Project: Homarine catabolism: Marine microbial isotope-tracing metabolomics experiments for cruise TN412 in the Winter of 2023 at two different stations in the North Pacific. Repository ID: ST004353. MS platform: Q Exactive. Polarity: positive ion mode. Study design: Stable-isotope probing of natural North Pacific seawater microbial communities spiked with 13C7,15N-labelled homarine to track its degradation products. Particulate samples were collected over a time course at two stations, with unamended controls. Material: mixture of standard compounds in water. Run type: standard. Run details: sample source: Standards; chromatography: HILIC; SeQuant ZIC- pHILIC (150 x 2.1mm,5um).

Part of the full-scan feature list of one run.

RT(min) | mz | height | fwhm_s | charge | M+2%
0.64 | 114.067 | 2.8e4 | 11 | - | -
0.67 | 112.421 | 4.3e4 | 7 | - | -
0.67 | 708.512 | 2.5e4 | 16 | - | -
0.68 | 69.045 | 3.2e4 | 16 | - | -
0.68 | 93.045 | 2.8e4 | 9 | - | -
0.72 | 115.076 | 2.8e4 | 18 | - | -
0.73 | 474.201 | 4.2e4 | 70 | - | -
0.73 | 112.051 | 3.8e4 | 17 | - | -
0.73 | 142.123 | 2.9e4 | 7 | - | -
0.73 | 125.090 | 2.5e4 | 18 | - | -
0.75 | 105.045 | 4.4e4 | 21 | - | -
0.76 | 112.087 | 1.5e5 | 22 | 3 | -
0.76 | 122.007 | 3.9e4 | 16 | - | -
0.76 | 149.117 | 3.0e4 | 37 | - | -
0.76 | 213.094 | 2.7e4 | 17 | - | -
0.78 | 89.060 | 2.7e4 | 26 | - | -
0.81 | 112.087 | 1.7e5 | 4 | - | -
0.81 | 137.082 | 9.0e4 | 6 | - | -
0.81 | 136.087 | 5.3e4 | 8 | - | -
0.81 | 126.066 | 3.7e4 | 17 | - | -
0.81 | 66.035 | 3.4e4 | 24 | - | -
0.81 | 217.107 | 3.3e4 | 15 | - | -
0.81 | 152.082 | 3.3e4 | 33 | - | -
0.81 | 65.027 | 3.2e4 | 26 | - | -
0.81 | 115.087 | 2.7e4 | 21 | - | -
0.81 | 365.207 | 2.5e4 | 9 | - | -
0.84 | 310.061 | 4.1e4 | 19 | - | -
0.84 | 127.112 | 2.7e4 | 27 | - | -
0.85 | 167.093 | 3.9e4 | 8 | - | -
0.85 | 158.154 | 3.4e4 | 27 | - | -
0.85 | 105.045 | 2.7e4 | 6 | - | -
0.87 | 233.112 | 3.2e4 | 7 | - | -
0.87 | 239.148 | 3.0e4 | 6 | - | -
0.88 | 112.421 | 4.3e4 | 5 | - | -
0.88 | 164.093 | 2.6e4 | 14 | - | -
0.90 | 116.017 | 2.6e4 | 8 | - | -
0.90 | 800.813 | 2.4e4 | 8 | - | -
0.91 | 164.136 | 2.6e4 | 10 | - | -
0.93 | 112.087 | 1.6e5 | 12 | - | -
0.93 | 384.359 | 3.2e4 | 28 | - | -
